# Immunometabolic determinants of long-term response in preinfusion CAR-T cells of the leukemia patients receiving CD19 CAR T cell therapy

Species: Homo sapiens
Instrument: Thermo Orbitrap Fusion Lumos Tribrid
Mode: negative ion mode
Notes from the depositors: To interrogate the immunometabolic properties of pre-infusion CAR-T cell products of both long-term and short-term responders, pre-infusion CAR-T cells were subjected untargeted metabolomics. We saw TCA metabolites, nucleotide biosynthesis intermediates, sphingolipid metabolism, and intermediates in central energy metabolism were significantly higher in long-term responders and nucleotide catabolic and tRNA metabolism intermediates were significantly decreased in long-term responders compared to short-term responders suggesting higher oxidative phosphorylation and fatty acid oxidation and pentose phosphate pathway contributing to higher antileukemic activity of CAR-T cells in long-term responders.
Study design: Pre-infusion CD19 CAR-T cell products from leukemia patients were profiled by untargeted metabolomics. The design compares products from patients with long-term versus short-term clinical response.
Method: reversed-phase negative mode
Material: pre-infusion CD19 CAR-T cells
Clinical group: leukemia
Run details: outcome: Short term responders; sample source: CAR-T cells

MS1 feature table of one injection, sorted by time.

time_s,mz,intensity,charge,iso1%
713,605.0288,1.3e5,-,-
713,449.0244,1.3e5,-,-
713,647.0201,1.1e5,-,-
713,534.9849,1.1e5,-,-
713,478.9798,1.0e5,-,-
713,546.9845,9.5e4,-,-
713,558.9845,9.4e4,-,-
713,555.0312,9.4e4,-,-
713,808.2861,3.9e5,-,-
713,201.3524,3.8e5,-,-
713,134.8949,3.5e5,-,-
713,435.0092,2.6e5,-,-
713,201.0716,2.5e5,-,-
713,447.1354,2.3e5,-,-
713,555.0100,2.2e5,-,-
713,485.0067,2.0e5,-,-
713,513.0009,1.8e5,-,-
713,583.0041,1.8e5,-,-
713,544.9888,1.7e5,-,-
713,178.2921,1.7e5,-,-
713,571.0047,1.7e5,-,-
713,519.0285,1.6e5,-,-
713,575.0172,1.5e5,-,-
713,528.9943,1.5e5,-,-
713,556.9880,1.3e5,-,-
713,561.0202,1.2e5,-,-
713,883.5345,1.2e5,-,-
713,461.0256,1.1e5,-,-
713,527.0358,1.1e5,-,-
713,454.9794,1.1e5,-,-
713,483.0279,1.1e5,-,-
713,435.9059,8.2e4,-,-
714,119.9472,3.9e5,-,-
714,248.0802,3.8e5,2,30
714,532.9264,2.8e5,-,-
714,212.9109,1.5e5,-,-
714,232.9853,1.2e5,-,-
714,607.0243,1.1e5,-,-
714,136.8918,1.1e5,-,-
714,568.9878,1.0e5,-,-
714,885.5505,2.8e5,1,52
714,350.9288,1.5e5,-,-
714,121.9442,1.4e5,-,-
714,497.1680,1.2e5,-,-
714,486.9036,1.1e5,-,-
715,365.1409,1.6e5,-,-
715,323.9098,1.4e5,-,-
715,531.0297,7.8e4,-,-
716,401.9259,3.5e5,-,-
716,265.9511,2.5e5,-,-
716,391.8974,8.4e4,-,-
716,210.9995,7.7e4,-,-
716,333.9386,3.6e5,-,-
716,469.9133,2.6e5,-,-
716,238.9319,2.3e5,-,-
716,306.9196,1.9e5,-,-
716,537.9013,1.7e5,-,-
716,605.8882,1.5e5,-,-
716,145.9238,1.3e5,-,-
716,102.9570,1.1e5,-,-
716,308.9166,7.8e4,-,-
716,128.9599,7.0e4,-,-
717,374.9071,1.6e5,-,-
717,510.8820,1.5e5,-,-
717,442.8946,1.4e5,-,-
717,578.8696,1.2e5,-,-
717,468.8970,9.9e4,-,-
717,748.5288,9.1e4,-,-
717,332.9225,6.9e4,-,-
717,400.9096,6.4e4,-,-
717,311.0136,6.0e4,-,-
717,393.0178,5.7e4,-,-
717,367.0206,5.3e4,-,-
717,171.0080,5.3e4,-,-
717,588.8983,3.2e5,-,-
717,656.8859,1.4e5,-,-
717,724.8735,9.9e4,-,-
717,536.8852,9.5e4,-,-
718,133.9239,8.1e4,-,-
718,367.9069,7.8e4,-,-
718,118.9271,7.8e4,-,-
718,279.0071,7.6e4,-,-
718,894.5487,6.4e4,-,-
718,113.9264,6.0e4,-,-
718,184.9166,6.0e4,-,-
718,235.0000,5.6e4,-,-
718,142.9291,5.4e4,-,-
718,342.8732,5.2e4,-,-
718,117.9192,4.9e4,-,-
718,830.5924,1.8e5,1,53
718,594.4125,8.6e4,-,-
718,299.9195,7.7e4,-,-
718,854.5915,6.4e4,-,-
718,164.9969,6.1e4,-,-
718,852.5770,5.9e4,-,-
718,740.5251,5.8e4,-,-
718,234.9839,5.3e4,-,-
719,828.5721,9.5e4,-,-
719,183.9920,7.2e4,-,-
719,202.9918,5.3e4,-,-
720,118.9244,1.2e5,-,-
721,398.8871,7.2e4,-,-
721,464.8788,5.7e4,-,-
721,396.8916,2.0e5,-,-
721,328.9041,1.9e5,-,-
721,202.0465,1.4e5,-,-
721,294.9536,9.9e4,-,-
721,202.1119,8.1e4,-,-
721,330.8995,7.9e4,-,-
721,362.9414,7.6e4,-,-
721,262.9120,6.5e4,-,-
721,202.1186,5.7e4,-,-
722,226.9662,2.7e5,-,-
722,260.9165,1.7e5,-,-
722,165.8947,7.7e4,-,-
722,476.8342,5.7e4,-,-
722,374.8971,5.5e4,-,-
723,130.9838,3.3e5,-,-
723,202.0517,2.1e5,-,-
723,119.9077,1.9e5,-,-
723,163.8978,1.9e5,-,-
723,272.9593,1.6e5,-,-
723,356.9243,1.1e5,-,-
723,310.9313,1.0e5,-,-
723,458.8623,1.0e5,-,-
723,136.8948,7.6e4,-,-
723,121.9048,7.5e4,-,-
723,101.9416,6.9e4,-,-
723,130.9367,6.4e4,-,-
723,424.9118,5.4e4,-,-
723,199.8522,5.3e4,-,-
723,526.8497,5.0e4,-,-
723,340.8598,4.0e5,-,-
723,342.8554,3.2e5,-,-
723,324.8825,3.1e5,-,-
723,390.8745,2.9e5,-,-
723,452.8453,2.5e5,-,-
723,372.9019,2.3e5,-,-
723,102.9337,2.2e5,-,-
723,178.9493,1.9e5,-,-
723,308.9059,1.8e5,-,-
723,164.9276,1.7e5,-,-
723,520.8327,1.7e5,-,-
723,118.9664,1.5e5,-,-
723,470.8177,1.3e5,-,-
723,418.8949,1.3e5,-,-
723,454.8407,1.3e5,-,-
723,177.9035,1.2e5,-,-
723,538.8052,1.2e5,-,-
723,436.8677,1.2e5,-,-
723,392.8703,1.2e5,-,-
723,440.8892,1.1e5,-,-
723,472.8132,1.1e5,-,-
723,104.9291,9.5e4,-,-
723,344.8517,9.0e4,-,-
723,338.8595,8.3e4,-,-
723,504.8554,7.9e4,-,-
723,147.9472,7.9e4,-,-
723,540.8010,7.6e4,-,-
723,588.8200,7.3e4,-,-
723,278.8973,7.0e4,-,-
723,326.8800,6.9e4,-,-
723,522.8282,6.5e4,-,-
723,193.9269,6.4e4,-,-
723,486.8823,6.1e4,-,-
723,148.9392,5.8e4,-,-
723,149.9370,5.4e4,-,-
723,166.9246,5.4e4,-,-
723,337.8626,5.3e4,-,-
723,132.9352,5.1e4,-,-
723,332.8269,5.0e4,-,-
723,196.9231,4.9e4,-,-
724,804.5761,2.6e5,1,48
724,434.8723,1.9e5,-,-
724,189.9320,1.5e5,-,-
724,568.3625,1.3e5,-,-
724,320.8868,1.3e5,-,-
724,502.8601,1.0e5,-,-
724,319.8898,1.0e5,-,-
724,145.9420,1.0e5,-,-
724,570.8473,6.7e4,-,-
724,361.8903,6.2e4,-,-
724,246.8866,6.1e4,-,-
724,323.8847,5.6e4,-,-
724,480.3101,5.5e4,-,-
724,312.8584,5.0e4,-,-
724,827.5645,2.2e5,-,-
724,802.5611,2.1e5,1,48
724,747.5665,1.5e5,1,46
724,170.8713,5.4e4,-,-
724,229.9162,5.2e4,-,-
725,201.6849,1.8e5,-,-
725,885.5498,1.3e5,1,55
725,230.9561,1.2e5,-,-
725,154.9745,1.1e5,-,-
725,204.9558,5.0e4,-,-
725,187.9422,1.6e5,-,-
725,178.2921,1.4e5,-,-
725,256.9554,1.2e5,-,-
725,362.8757,1.0e5,1,27
